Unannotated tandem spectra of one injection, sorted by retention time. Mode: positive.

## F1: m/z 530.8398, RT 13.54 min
80.947:12 90.978:20 91.976:4 148.935:4 158.965:23 163.001:4 170.026:4 174.978:4 184.890:8 196.863:11 203.070:7 209.985:7 216.919:8 224.883:4 226.951:100 243.948:4 255.197:6 269.037:4 270.944:5 276.872:6 298.867:5 301.003:4 302.015:4 302.050:4 346.993:4 362.928:11 366.907:5 391.929:6 396.976:5 438.933:4 465.784:5 466.233:4 472.093:7 485.348:4 488.751:4 528.356:6

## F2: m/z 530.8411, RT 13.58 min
80.946:11 82.944:9 89.895:8 90.976:29 158.967:33 162.999:8 191.904:10 200.947:6 206.885:7 208.911:9 216.917:17 218.815:11 218.919:8 226.953:100 227.127:7 232.894:9 233.095:8 274.879:8 275.897:8 286.821:7 287.020:11 296.866:14 298.861:11 311.834:11 315.967:8 332.981:6 362.884:6 362.927:52 404.933:7 423.097:8 460.995:7 463.782:8 486.998:9 504.908:7 528.266:8 530.846:7

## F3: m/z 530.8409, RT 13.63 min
80.948:33 90.976:19 140.069:6 158.964:36 162.995:7 190.922:7 191.016:6 192.081:7 204.977:7 206.868:7 206.896:6 212.087:6 216.922:6 226.949:100 227.954:8 234.891:6 239.071:6 267.054:6 268.960:10 271.948:6 282.888:5 288.803:6 296.870:13 316.797:7 327.225:5 334.963:6 360.958:6 362.127:5 362.919:13 363.941:6 370.008:7 376.835:6 390.830:6 453.788:5 482.869:7 528.388:8

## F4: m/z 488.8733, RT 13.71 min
80.945:8 82.943:18 90.975:21 153.015:11 158.971:21 162.995:11 174.953:11 184.885:9 190.920:7 196.075:10 198.863:13 216.021:9 216.921:100 217.924:11 218.919:16 226.953:74 246.842:11 256.934:10 282.970:12 298.858:14 323.049:7 352.897:40 354.834:7 354.901:12 361.006:8 365.267:14 378.766:7 402.953:12 420.879:22 422.871:7 430.389:14 440.787:9 446.803:8 446.857:10 486.330:11 487.325:54

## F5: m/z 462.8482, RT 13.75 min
80.948:5 82.945:8 90.975:40 135.005:4 138.906:6 148.935:10 158.967:54 162.981:6 171.061:8 177.009:8 184.885:6 187.014:8 189.047:7 190.023:14 205.097:9 212.038:8 214.968:4 226.910:12 226.948:100 254.823:6 292.822:5 298.857:6 326.867:7 328.894:6 341.970:3 380.020:8 394.197:8 418.903:6 460.319:6 460.379:7

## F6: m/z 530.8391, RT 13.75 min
80.948:5 90.977:22 91.979:9 124.087:6 158.963:34 190.903:7 206.882:5 217.051:5 217.804:5 226.952:100 231.041:5 233.116:6 256.013:6 259.127:7 268.845:5 269.981:5 270.977:7 294.935:8 296.868:6 297.051:8 298.918:6 300.095:5 318.942:6 320.835:5 324.768:7 326.859:6 359.829:5 362.921:11 393.866:7 394.876:5 462.924:7 469.767:6 483.954:6 487.113:5 528.404:10 529.296:5

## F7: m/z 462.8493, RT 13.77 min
80.950:12 87.974:5 90.976:66 128.947:10 135.000:6 158.962:49 159.960:7 170.031:9 172.948:10 184.889:8 208.889:5 219.920:5 226.950:100 228.876:5 228.965:7 250.854:5 255.977:6 257.175:4 260.940:6 268.848:6 270.986:4 284.816:6 296.869:5 301.156:9 302.799:6 316.832:7 326.878:6 349.216:7 386.996:7 392.868:6 394.014:8 394.989:10 406.126:10 426.154:7 459.853:6 461.134:6

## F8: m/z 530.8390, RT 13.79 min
80.948:23 90.979:13 107.963:8 135.005:6 148.043:10 158.867:12 158.961:37 159.970:7 162.992:7 189.001:8 190.025:8 191.895:6 196.862:6 198.865:8 206.898:5 208.885:7 216.931:8 226.951:100 227.957:10 228.959:7 235.166:6 258.938:6 260.941:5 268.946:9 291.874:6 294.985:6 309.811:6 312.156:7 317.962:7 354.798:6 361.797:6 362.920:20 366.951:6 460.884:10 528.368:7 529.056:8

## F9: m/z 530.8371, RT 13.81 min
90.976:13 131.009:6 134.998:5 158.960:36 186.920:9 190.921:5 190.965:5 200.913:7 206.890:7 210.886:10 214.881:8 216.922:5 226.891:7 226.950:100 227.950:6 268.962:7 270.959:6 271.053:5 286.903:7 294.939:8 296.906:5 297.190:6 323.979:6 338.848:6 359.174:5 376.946:6 396.913:8 397.177:6 414.961:7 426.954:5 461.226:6 461.944:7 473.093:6 493.941:6 528.428:10 529.296:5

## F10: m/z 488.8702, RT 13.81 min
80.947:39 87.977:11 90.976:47 134.994:10 148.929:16 158.967:17 162.995:12 177.024:15 216.919:87 219.920:15 226.952:100 232.957:14 236.926:9 280.986:12 284.815:11 284.911:14 298.974:10 320.961:13 346.773:11 352.795:16 352.902:33 354.930:8 362.926:9 372.897:12 394.987:12 397.206:16 402.812:10 419.824:11 420.884:15 421.780:10 423.003:18 446.283:8 453.332:8 469.024:10 485.973:10 487.320:53

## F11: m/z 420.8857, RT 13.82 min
80.946:29 90.975:34 107.962:13 121.977:12 132.988:10 149.106:10 150.110:14 158.964:30 162.998:12 200.953:5 216.923:100 217.040:8 217.115:7 217.855:6 218.915:28 226.952:96 227.948:7 228.955:6 248.077:10 250.753:6 252.969:10 254.062:6 286.987:9 294.942:15 296.860:6 305.180:10 306.910:9 333.030:7 352.905:9 354.893:15 375.148:7 382.291:8 418.202:8 419.140:6 419.250:6 419.339:8

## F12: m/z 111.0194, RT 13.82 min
83.993:57 88.004:93 97.008:63 98.008:58 106.009:100

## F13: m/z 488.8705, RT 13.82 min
80.932:10 90.976:14 158.964:20 208.866:10 216.884:6 216.923:65 218.919:7 226.950:87 230.981:10 252.847:7 252.967:15 253.868:7 264.858:7 272.054:6 284.808:11 284.910:9 286.837:11 313.088:8 352.876:17 354.878:20 362.920:9 404.004:8 418.967:8 418.996:8 420.898:19 420.984:8 421.021:8 421.176:7 423.973:7 424.810:8 429.243:7 448.972:10 463.020:9 486.347:8 486.987:12 487.323:100

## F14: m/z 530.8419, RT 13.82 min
90.977:28 91.979:8 138.900:5 158.963:30 162.995:11 184.895:5 189.015:7 190.919:6 216.923:9 218.925:7 226.951:100 243.945:6 257.130:5 260.952:5 290.801:8 292.923:5 299.965:8 301.004:7 302.128:5 314.854:7 326.867:5 327.001:5 336.800:5 346.866:6 349.868:7 362.936:9 364.850:6 404.862:5 446.986:5 459.046:5 471.799:6 472.072:7 488.776:6 493.331:6 529.250:10 529.296:12

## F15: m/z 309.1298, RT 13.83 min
80.948:12 82.944:17 87.979:7 90.977:19 106.952:5 107.966:9 138.904:7 170.054:7 178.008:9 184.888:5 189.202:18 202.992:8 241.879:8 242.914:8 244.050:7 307.316:7 309.133:100

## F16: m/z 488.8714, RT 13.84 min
80.947:25 82.944:14 90.976:22 148.940:17 150.933:10 158.962:16 160.966:8 162.995:20 188.857:12 190.901:17 190.980:8 206.896:19 216.898:9 216.921:97 217.002:9 218.923:34 226.953:100 242.850:13 265.937:8 270.979:9 286.980:9 288.947:11 304.928:8 305.089:16 307.905:8 314.969:10 352.897:29 354.899:21 378.816:9 420.883:22 421.139:19 428.927:11 484.296:8 486.350:9 487.104:16 487.328:80

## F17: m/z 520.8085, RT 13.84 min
90.976:31 107.968:10 158.082:11 158.963:28 190.876:12 191.051:7 197.027:8 208.891:15 216.922:38 218.922:18 224.991:10 226.143:7 226.950:100 230.015:13 254.822:8 274.025:12 275.945:13 288.948:13 294.938:8 305.923:8 320.862:9 322.041:11 326.193:11 337.012:9 350.973:8 352.901:32 352.981:14 366.773:8 453.167:9 458.978:11 460.999:9 477.007:13 517.317:12 517.376:10 518.521:8 519.003:8

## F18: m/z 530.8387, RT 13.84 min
80.946:20 90.973:20 153.030:7 158.964:58 162.996:19 170.034:8 184.891:16 190.017:10 196.866:7 200.975:6 226.949:100 233.067:9 243.940:8 267.062:22 269.076:9 291.799:10 298.134:9 298.858:7 305.038:10 316.002:8 324.988:8 326.956:8 329.173:9 345.968:7 360.980:13 362.928:45 375.776:10 394.875:15 398.973:10 403.009:8 424.792:9 446.965:9 462.743:10 485.369:16 488.822:10 491.315:13

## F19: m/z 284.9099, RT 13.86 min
80.946:34 82.944:32 90.976:33 91.978:10 118.968:7 119.959:8 147.998:7 148.927:9 150.999:11 158.964:25 161.185:4 192.815:6 193.877:5 197.875:9 201.075:11 216.859:7 216.924:100 218.164:12 218.923:20 220.868:9 229.119:8 231.877:8 233.896:9 238.000:6 240.061:10 240.861:8 251.911:7 261.844:7 261.890:20 279.908:5 280.900:7 283.114:5

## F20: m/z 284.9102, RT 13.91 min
80.948:74 90.976:22 117.960:16 158.960:9 161.016:8 196.099:7 210.099:8 212.874:12 216.923:100 217.925:8 218.925:11 220.864:12 222.873:11 224.241:11 225.021:8 226.139:12 235.093:9 243.889:14 246.996:12 251.916:8 257.893:8 261.895:19 262.893:16 283.195:8 283.221:8

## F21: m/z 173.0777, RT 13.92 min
117.982:11 133.074:6 150.969:5 170.092:11 173.078:100

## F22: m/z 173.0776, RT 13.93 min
87.046:13 90.976:8 130.066:43 148.970:12 155.109:14 173.078:100

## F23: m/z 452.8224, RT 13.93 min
80.950:39 90.973:21 148.933:24 158.959:9 161.020:10 186.982:11 188.906:7 216.924:100 218.918:15 226.876:8 226.952:7 232.893:9 232.950:9 241.015:9 244.078:9 246.800:7 249.014:8 257.124:9 270.979:9 283.000:7 286.052:6 288.947:9 298.865:7 302.975:9 326.876:9 355.178:9 364.170:10 377.180:9 377.931:10 382.917:7 383.266:17 384.882:7 385.957:9 386.983:12 393.178:9 404.796:9

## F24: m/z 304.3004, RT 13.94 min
80.947:7 82.937:9 91.056:24 168.045:7 169.034:9 190.025:7 212.242:27 246.036:8 253.905:5 256.915:8 258.011:3 269.853:3 287.128:6 304.296:100

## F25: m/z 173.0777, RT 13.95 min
112.048:7 130.059:7 131.087:10 173.078:100

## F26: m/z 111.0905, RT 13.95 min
97.009:47 106.013:11 111.091:100

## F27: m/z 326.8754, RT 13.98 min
90.976:92 95.043:5 106.948:4 148.937:5 158.964:100 165.115:5 176.970:4 184.887:4 188.850:5 190.008:5 198.861:5 208.879:3 208.914:3 215.894:9 216.110:5 216.924:17 227.054:4 233.872:5 243.882:13 251.909:4 253.894:3 256.891:4 258.877:7 258.936:4 260.952:3 261.125:4 261.895:21 263.894:5 267.308:4 279.904:8 281.892:5 284.909:5 293.225:4 305.023:4 325.024:4 325.211:4

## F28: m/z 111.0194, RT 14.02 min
83.997:70 97.009:85 98.013:100

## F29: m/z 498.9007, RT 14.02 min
80.946:8 90.979:12 135.001:5 158.965:34 160.970:6 162.988:6 165.002:5 184.888:11 188.029:4 188.924:4 191.104:6 206.894:4 216.925:7 216.977:7 222.810:4 226.952:100 247.957:6 257.088:4 264.110:5 284.810:5 294.936:4 296.870:5 298.973:5 315.113:4 333.842:5 362.935:17 364.878:6 382.922:8 401.970:5 409.866:6 430.915:19 445.812:5 452.848:5 454.836:5 495.855:4 497.356:6

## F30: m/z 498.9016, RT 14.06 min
80.946:5 90.975:28 104.990:6 158.963:57 163.000:9 175.955:4 190.903:5 203.066:5 204.983:4 216.922:7 218.923:13 226.910:4 226.951:100 230.919:5 230.975:5 242.850:4 246.937:4 248.850:6 264.846:6 267.035:6 276.955:5 290.832:7 294.936:14 298.985:5 306.896:5 308.961:5 360.974:5 362.925:19 384.917:4 409.870:6 430.909:10 431.175:5 453.268:6 465.924:5 479.062:5 497.280:5

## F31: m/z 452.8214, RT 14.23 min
80.947:36 90.976:38 117.960:12 148.936:6 150.931:22 150.997:11 158.963:30 161.018:11 184.888:18 188.921:9 191.028:9 216.922:100 218.917:36 226.952:57 254.919:6 257.000:8 258.818:9 266.852:6 270.182:6 296.854:13 301.001:9 315.182:8 318.996:10 325.023:7 326.840:9 360.850:9 369.989:11 370.767:9 382.206:11 382.986:11 385.052:8 404.968:6 413.264:10 450.219:7 451.102:6 451.169:10

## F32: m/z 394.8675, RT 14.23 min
82.941:7 90.975:34 132.986:10 145.003:8 151.004:9 158.970:30 162.014:11 190.014:5 226.951:100 228.054:4 244.081:8 256.915:10 256.964:8 257.959:6 257.990:9 261.032:9 266.122:19 270.963:6 284.022:9 286.986:8 328.961:7 337.210:7 379.316:5 393.046:7

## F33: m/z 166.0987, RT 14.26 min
74.941:7 80.950:10 83.059:8 107.047:8 123.080:7 124.086:53 125.093:9 148.088:4 166.097:100

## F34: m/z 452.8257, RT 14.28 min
80.945:6 82.946:8 90.976:54 106.961:8 137.025:13 147.022:13 148.934:7 158.965:22 170.029:9 184.882:8 187.971:9 205.017:8 216.923:100 218.919:59 226.953:78 281.022:7 282.955:10 284.908:7 299.012:12 320.864:7 326.830:13 327.958:8 336.800:9 345.064:7 360.330:10 367.251:11 370.891:5 383.013:8 394.091:6 400.253:8 409.146:6 410.920:7 413.271:8 450.317:5 450.378:11

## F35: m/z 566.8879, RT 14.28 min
90.979:15 158.962:29 184.894:8 216.922:11 226.951:84 229.070:8 247.896:6 250.990:6 281.299:11 282.282:100 283.284:21 284.280:6 294.943:13 299.308:18 300.311:10 309.329:7 310.312:65 311.312:18 313.833:6 327.327:6 328.334:5 362.930:38 363.930:6 371.874:7 372.959:6 383.076:9 400.847:8 430.912:45 434.955:7 441.156:9 442.799:5 498.905:8 510.983:6 542.148:9 563.363:6 565.310:6

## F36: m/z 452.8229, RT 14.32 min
80.947:24 90.975:34 104.002:11 130.967:7 135.002:14 143.034:6 158.964:12 162.997:9 198.840:7 216.885:9 216.922:100 217.079:9 217.794:10 218.922:40 225.997:8 226.950:47 253.070:9 259.903:13 268.932:5 269.869:11 278.934:9 282.929:6 283.032:6 284.910:9 285.074:8 286.908:6 313.991:8 354.974:7 384.854:6 387.073:12 397.091:7 404.011:6 411.105:7 450.286:7 450.973:9 451.276:7

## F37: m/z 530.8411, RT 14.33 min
80.942:5 90.979:22 91.978:6 135.006:4 158.964:57 166.000:5 184.042:4 184.888:4 190.905:5 190.968:4 218.919:8 226.950:100 228.823:5 229.959:4 230.998:7 243.934:5 252.876:5 258.962:7 272.056:5 274.914:4 279.250:4 295.011:4 298.826:4 298.881:7 298.967:10 303.874:5 328.962:4 347.127:4 352.437:4 360.962:5 361.014:4 362.935:4 465.883:4 487.233:5 529.003:9 529.302:5

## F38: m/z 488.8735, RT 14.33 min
80.946:21 90.976:60 128.852:14 139.047:10 147.003:11 158.964:54 159.966:14 165.064:14 177.024:16 216.919:55 218.921:26 226.903:12 226.955:84 254.101:13 270.977:10 284.806:17 284.914:12 294.934:14 295.191:15 300.081:12 318.848:27 352.794:21 352.896:46 354.896:12 356.931:11 362.881:13 378.820:12 400.992:11 418.947:13 420.886:27 440.901:11 444.920:14 486.968:14 487.212:14 487.277:22 487.324:100

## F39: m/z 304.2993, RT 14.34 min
80.946:13 91.052:11 107.967:9 110.059:8 132.981:4 151.015:6 168.039:10 184.848:8 184.884:4 184.966:7 212.243:7 238.907:7 254.905:5 275.190:6 277.219:9 284.816:12 302.209:8 302.310:4 304.302:100

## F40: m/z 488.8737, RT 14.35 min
80.951:34 90.975:11 147.997:10 158.966:22 184.894:9 206.894:9 208.885:7 216.923:49 217.934:12 218.916:22 224.027:14 226.951:100 235.178:13 258.935:7 270.978:9 286.830:9 294.930:14 295.882:7 296.107:9 316.857:14 318.849:7 320.963:9 321.130:8 352.894:47 353.906:8 354.892:11 373.966:11 380.817:9 400.744:7 420.885:43 421.198:9 426.954:10 429.053:8 486.347:9 487.232:9 487.328:68

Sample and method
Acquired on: maXis
Run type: pooled QC
Study: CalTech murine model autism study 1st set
